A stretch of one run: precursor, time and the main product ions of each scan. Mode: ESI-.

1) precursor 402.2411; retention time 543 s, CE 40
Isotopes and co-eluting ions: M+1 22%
mz,intensity
78.9578,100
96.9684,17
300.9999,7
402.2413,62

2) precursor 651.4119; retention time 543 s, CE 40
mz,intensity
55.6594,13
67.3146,13
68.5655,15
76.6539,17
78.7901,15
84.2309,15
88.5646,16
91.0772,17
118.1399,17
119.6780,16
126.5708,17
218.6632,100
405.6897,18

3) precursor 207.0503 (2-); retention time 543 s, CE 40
mz,intensity
62.5110,21
73.0289,16
89.5344,8
92.9948,15
123.0060,9
123.7199,8
132.4272,8
139.0011,18
140.9962,17
142.0408,10
161.0445,100
162.0378,9
166.9943,31
177.0202,18
178.9937,15
186.9849,11
186.9991,42
192.0447,32
300.9735,37
301.0161,20
363.9305,7

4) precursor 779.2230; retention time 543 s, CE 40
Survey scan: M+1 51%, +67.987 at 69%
mz,intensity
56.9916,17
59.0150,17
206.2426,19
238.8539,16
300.9708,100
301.0144,64
340.8183,18
605.9234,17
710.2222,54

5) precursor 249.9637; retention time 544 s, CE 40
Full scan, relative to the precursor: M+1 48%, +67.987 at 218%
mz,intensity
112.9844,100
113.9880,97

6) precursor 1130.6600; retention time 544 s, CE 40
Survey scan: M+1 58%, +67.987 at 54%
mz,intensity
109.1060,18
221.7464,19
300.9417,40
300.9964,100
311.0315,20
339.2538,23
771.1745,18
787.5228,20

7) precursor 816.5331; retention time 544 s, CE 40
mz,intensity
62.9090,7
78.9583,7
213.7643,100
213.8146,7
279.2345,9
300.9888,39
476.2844,10

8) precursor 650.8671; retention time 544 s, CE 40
mz,intensity
72.9044,20
174.9569,23
192.8029,19
256.1858,22
300.9676,75
301.0114,100

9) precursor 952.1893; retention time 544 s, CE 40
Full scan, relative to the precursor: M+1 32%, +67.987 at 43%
mz,intensity
218.0097,15
300.9853,100
319.2810,17
711.6520,31

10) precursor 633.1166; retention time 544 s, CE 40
mz,intensity
56.0271,27
68.9132,23
112.9856,65
203.1611,26
216.2509,40
216.2728,100
293.1829,79
300.9743,90
361.1714,50
447.9686,27
524.9693,27

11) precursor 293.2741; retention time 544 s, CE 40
mz,intensity
96.9590,100

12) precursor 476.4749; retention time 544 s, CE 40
mz,intensity
52.9188,4
52.9221,2
78.9579,100
96.9684,9
140.0111,2
152.9949,25
171.0056,29
196.0376,4
279.2330,39
301.0070,4
402.2411,3

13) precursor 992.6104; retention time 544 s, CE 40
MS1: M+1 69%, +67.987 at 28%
mz,intensity
82.9887,21
179.1243,19
300.9313,20
300.9878,100
451.5169,27
710.3132,25
731.8171,23
948.7563,23

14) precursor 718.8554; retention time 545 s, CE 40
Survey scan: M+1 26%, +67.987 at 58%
mz,intensity
173.8524,16
198.8612,15
300.9850,100
711.4123,34

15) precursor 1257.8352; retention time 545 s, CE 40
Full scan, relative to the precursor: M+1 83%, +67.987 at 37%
mz,intensity
97.9100,11
176.1320,12
279.2326,48
292.8675,12
300.9906,100
476.2797,90
594.0386,14

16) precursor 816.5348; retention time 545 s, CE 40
mz,intensity
123.9005,20
193.2351,19
249.1740,21
279.2349,42
300.9771,100
310.9188,20

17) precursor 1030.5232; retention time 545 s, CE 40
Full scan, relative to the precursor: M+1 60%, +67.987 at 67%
mz,intensity
106.9107,27
112.9856,79
217.0056,30
220.0874,50
220.1131,100
300.9876,45
645.6865,34
653.9082,30

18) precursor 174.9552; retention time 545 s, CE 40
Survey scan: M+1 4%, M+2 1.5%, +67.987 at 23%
mz,intensity
118.9651,31
146.9602,100
160.9760,5
174.9554,17

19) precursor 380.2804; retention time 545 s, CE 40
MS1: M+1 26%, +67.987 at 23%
mz,intensity
69.9031,3
74.0236,100
146.9606,17
147.9643,5
174.9550,21
175.9592,17
180.2091,4
237.1631,3
243.9494,8
290.2536,10
292.2681,7
301.0042,15
318.2438,29
336.2548,74
380.2810,91

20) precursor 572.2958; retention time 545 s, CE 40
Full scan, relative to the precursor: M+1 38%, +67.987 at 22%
mz,intensity
78.9585,20
208.0068,6
221.8587,5
279.2329,100
300.9701,9
301.0105,15
411.4587,6
504.3106,89

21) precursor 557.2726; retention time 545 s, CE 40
mz,intensity
78.9578,34
120.9617,7
148.9567,26
152.9949,43
216.9452,11
241.0149,16
241.2168,45
284.9345,13
301.0042,26
352.9236,9
505.6042,6
557.2734,100

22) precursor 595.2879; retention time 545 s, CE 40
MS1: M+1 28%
mz,intensity
78.9580,39
96.9692,10
118.9502,6
152.9952,58
215.1417,55
215.1679,19
223.0031,9
241.0152,11
279.2331,36
300.9771,14
301.0139,12
595.2901,100

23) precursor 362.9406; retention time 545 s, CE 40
mz,intensity
71.0490,3
96.9590,58
96.9791,2
98.9554,19
98.9627,4
114.9877,10
130.9826,23
158.9777,51
226.9661,27
226.9882,3
227.2039,5
293.1799,11
294.1828,100
295.1818,51
295.2308,22
295.2622,3
300.9701,8
301.0135,7
302.9888,4
322.9922,4
342.9877,2
345.2470,6

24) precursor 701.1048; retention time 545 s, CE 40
mz,intensity
112.9853,67
249.9311,59
279.0081,47
293.1829,77
300.9648,100
301.0112,96
361.1724,65
397.1400,65
436.0595,51
641.6566,52

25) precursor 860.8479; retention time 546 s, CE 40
mz,intensity
78.9583,35
79.0808,18
219.7963,100
221.8664,21
300.9876,31
720.0452,22

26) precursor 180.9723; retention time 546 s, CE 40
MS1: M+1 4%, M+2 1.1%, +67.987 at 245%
mz,intensity
71.0125,3
89.0232,3
101.0232,3
112.9845,100
166.0287,2

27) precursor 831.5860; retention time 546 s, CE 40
mz,intensity
187.8758,18
300.9604,32
301.0031,100
469.2804,20
469.3561,17
710.5415,38

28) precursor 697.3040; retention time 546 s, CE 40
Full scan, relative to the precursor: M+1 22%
mz,intensity
78.9583,12
81.1103,11
152.9970,12
158.8318,12
300.9831,100
305.0704,13
407.3836,10

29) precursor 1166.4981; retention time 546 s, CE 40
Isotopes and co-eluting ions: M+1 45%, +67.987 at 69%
mz,intensity
87.0973,15
112.9854,27
217.1386,100
217.1646,36
301.0016,32
888.9355,15

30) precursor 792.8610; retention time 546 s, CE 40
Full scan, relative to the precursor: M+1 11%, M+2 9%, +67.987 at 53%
mz,intensity
56.9160,6
60.0005,6
96.9595,9
214.1938,100
293.1825,14
301.0063,23
341.1763,6
372.2343,6
439.1131,7

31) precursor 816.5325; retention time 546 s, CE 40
mz,intensity
59.9706,35
101.0242,37
150.0343,35
236.9512,30
243.1153,37
279.2353,64
300.9764,100
301.0142,68
348.6701,43
482.9305,39

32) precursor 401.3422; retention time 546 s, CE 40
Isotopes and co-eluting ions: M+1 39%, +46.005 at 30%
mz,intensity
72.0862,3
112.9847,16
118.0086,3
128.9973,3
180.9730,4
276.9897,3
300.9943,37
340.9855,4
359.3332,3
360.9994,4
380.9964,4
394.4337,3
401.3431,100

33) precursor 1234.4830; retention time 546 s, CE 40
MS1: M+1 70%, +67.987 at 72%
mz,intensity
105.0491,18
112.9845,43
131.9297,16
248.9593,29
255.2328,42
300.9760,100
301.0177,32
709.5543,38
748.3953,21

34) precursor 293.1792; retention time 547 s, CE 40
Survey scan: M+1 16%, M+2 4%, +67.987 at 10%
mz,intensity
96.9590,71
293.1794,100

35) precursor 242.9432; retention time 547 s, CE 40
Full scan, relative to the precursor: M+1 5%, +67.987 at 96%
mz,intensity
118.9651,14
146.9601,72
160.9762,3
174.9553,100

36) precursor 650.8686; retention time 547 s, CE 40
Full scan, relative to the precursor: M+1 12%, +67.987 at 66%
mz,intensity
62.4226,10
62.4257,10
64.3787,6
68.7340,6
74.6912,6
108.4130,6
126.7225,7
150.7956,7
174.9572,12
214.3421,100
300.9870,28
340.1494,6

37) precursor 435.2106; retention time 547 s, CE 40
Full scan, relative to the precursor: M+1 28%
mz,intensity
78.9583,3
89.0760,1
152.9970,5
154.9882,2
155.0015,3
167.0867,12
168.2151,1
203.0965,1
205.1623,4
216.0255,11
299.2067,2
300.9814,4
337.8391,1
367.1970,3
415.0124,2
419.1865,5
435.2101,100

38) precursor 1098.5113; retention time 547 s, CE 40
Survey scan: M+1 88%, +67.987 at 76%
mz,intensity
111.8729,20
112.9858,67
248.9622,24
300.9958,100
646.4454,19
711.3304,27

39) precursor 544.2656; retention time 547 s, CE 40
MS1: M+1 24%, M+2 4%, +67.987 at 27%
mz,intensity
52.9192,4
78.9579,46
96.9695,3
152.9950,14
171.0058,16
196.0401,4
279.2330,35
300.9700,3
301.0123,2
402.2472,2
476.1664,2
476.2046,3
476.2786,100

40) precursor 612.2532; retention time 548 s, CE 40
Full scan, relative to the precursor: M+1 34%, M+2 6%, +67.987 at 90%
mz,intensity
78.9584,55
152.9959,21
171.0066,16
300.9713,51
301.0150,46
476.2790,100
539.9055,15

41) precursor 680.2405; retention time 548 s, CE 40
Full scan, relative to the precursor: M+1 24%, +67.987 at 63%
mz,intensity
78.9584,19
81.9256,11
99.8987,11
216.8983,100
300.9839,27
421.0490,12
476.2855,35

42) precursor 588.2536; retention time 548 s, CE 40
mz,intensity
53.9528,6
74.9963,6
78.9585,21
112.9854,25
123.8879,7
183.8709,7
214.0511,7
238.8264,6
248.9624,16
255.2330,100
301.0003,23
303.2367,25
452.2789,59
520.2715,18
528.3088,65

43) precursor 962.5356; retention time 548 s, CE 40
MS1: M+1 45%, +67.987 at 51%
mz,intensity
76.9196,18
112.9845,88
134.0695,15
178.1349,16
300.9984,100
649.8323,17
660.3034,25
710.8095,31
938.1978,19

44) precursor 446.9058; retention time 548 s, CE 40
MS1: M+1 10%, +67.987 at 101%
mz,intensity
118.9659,3
146.9603,44
174.9554,100
242.9175,2
242.9433,45
300.9751,6
310.9363,6

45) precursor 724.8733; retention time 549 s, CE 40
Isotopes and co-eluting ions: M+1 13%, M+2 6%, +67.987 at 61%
mz,intensity
107.0332,11
112.9854,22
204.2356,11
215.1336,100
215.1598,41
300.9805,38

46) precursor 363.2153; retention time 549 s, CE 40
mz,intensity
96.9593,3
98.9555,5
114.9873,9
130.9827,22
141.1288,7
155.1443,3
158.9776,52
226.9656,20
249.2225,9
295.1841,14
295.2278,100
300.9911,12
302.9904,2
342.9928,2
345.2440,13
363.2166,12

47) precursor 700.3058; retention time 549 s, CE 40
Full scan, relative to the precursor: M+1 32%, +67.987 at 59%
mz,intensity
112.9855,69
157.1789,27
175.8908,23
183.8420,23
300.9662,38
301.0086,100
480.1515,24

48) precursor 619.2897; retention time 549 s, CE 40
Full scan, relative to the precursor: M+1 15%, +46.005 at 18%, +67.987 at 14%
mz,intensity
78.9587,48
123.1341,16
152.9962,35
163.9630,15
238.0632,16
241.0150,27
300.9696,49
301.0117,53
303.2353,25
559.5186,15
619.2891,100

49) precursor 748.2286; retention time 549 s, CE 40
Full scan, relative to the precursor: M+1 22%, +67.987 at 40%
mz,intensity
66.9766,16
78.9580,23
254.9483,24
255.2364,23
281.2479,22
282.2519,22
293.8143,20
300.9610,31
301.0040,100
352.9555,19
421.7988,22
550.7878,21
563.3581,18
710.7382,22
723.4095,25

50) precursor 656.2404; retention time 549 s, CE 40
mz,intensity
255.2362,25
259.2855,16
300.9863,100
452.2850,23
636.5519,15

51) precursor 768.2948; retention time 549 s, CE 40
mz,intensity
78.9580,14
168.0446,5
224.0709,3
279.2005,4
279.2331,100
280.2367,47
281.2485,59
300.9819,7
301.0447,2
307.3759,2
560.2672,2

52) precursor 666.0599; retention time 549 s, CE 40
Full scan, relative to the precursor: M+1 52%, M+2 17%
mz,intensity
99.9254,13
105.0600,7
184.0418,24
273.2017,7
300.9662,15
301.0081,33
666.0612,100

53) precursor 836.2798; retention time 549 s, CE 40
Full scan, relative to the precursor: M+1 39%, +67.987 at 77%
mz,intensity
180.8643,16
181.8132,15
300.9712,100
301.0154,65
506.8750,17
712.3676,33
745.7633,15

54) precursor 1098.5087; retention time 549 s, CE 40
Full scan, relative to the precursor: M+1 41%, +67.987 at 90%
mz,intensity
112.9854,30
284.9712,23
300.9729,100
301.0154,41
339.9659,18
381.8269,19
710.8505,32
1049.4176,20

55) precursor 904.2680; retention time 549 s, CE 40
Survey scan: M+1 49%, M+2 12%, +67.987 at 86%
mz,intensity
112.9859,14
135.8902,12
178.8514,12
252.7485,12
300.9777,100
522.2614,14
711.1945,23
711.3250,24

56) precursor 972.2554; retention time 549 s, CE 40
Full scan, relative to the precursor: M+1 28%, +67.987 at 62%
mz,intensity
132.8356,13
174.0908,12
300.9855,100
439.3463,13
587.7766,13
599.4354,14
710.6868,19

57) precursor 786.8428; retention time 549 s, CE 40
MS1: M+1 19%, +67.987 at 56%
mz,intensity
54.9128,31
56.9644,26
176.1110,30
300.9684,100
301.0109,89
603.6204,33
711.2681,60

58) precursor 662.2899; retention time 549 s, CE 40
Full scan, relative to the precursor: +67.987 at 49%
mz,intensity
53.0303,16
74.0081,17
78.9583,20
152.9971,21
266.7378,19
300.9792,100

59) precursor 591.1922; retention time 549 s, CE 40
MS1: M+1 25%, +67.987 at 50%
mz,intensity
78.9578,44
90.9993,8
112.9845,60
114.9897,11
120.8629,9
152.9949,100
180.9734,8
213.2054,11
220.9857,26
248.9625,16
279.2368,16
288.1367,8
300.9706,16
310.9556,12
318.9550,10
328.9651,10
347.2253,16
455.2228,23
545.1935,11

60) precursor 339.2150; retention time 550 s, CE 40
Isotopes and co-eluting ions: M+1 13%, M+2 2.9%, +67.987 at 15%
mz,intensity
59.0126,67
108.9895,6
127.0007,4
183.0115,5
215.8956,8
215.9215,2
271.2280,100
278.9871,2
301.0017,2
339.2152,55

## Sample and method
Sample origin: Triticum aestivum
Instrument: Thermo Q Exactive HF-X Orbitrap
Extract: 80% methanol
Strain: Zhoumai 22
Method: negative polarity, C18
Material: grain
Sample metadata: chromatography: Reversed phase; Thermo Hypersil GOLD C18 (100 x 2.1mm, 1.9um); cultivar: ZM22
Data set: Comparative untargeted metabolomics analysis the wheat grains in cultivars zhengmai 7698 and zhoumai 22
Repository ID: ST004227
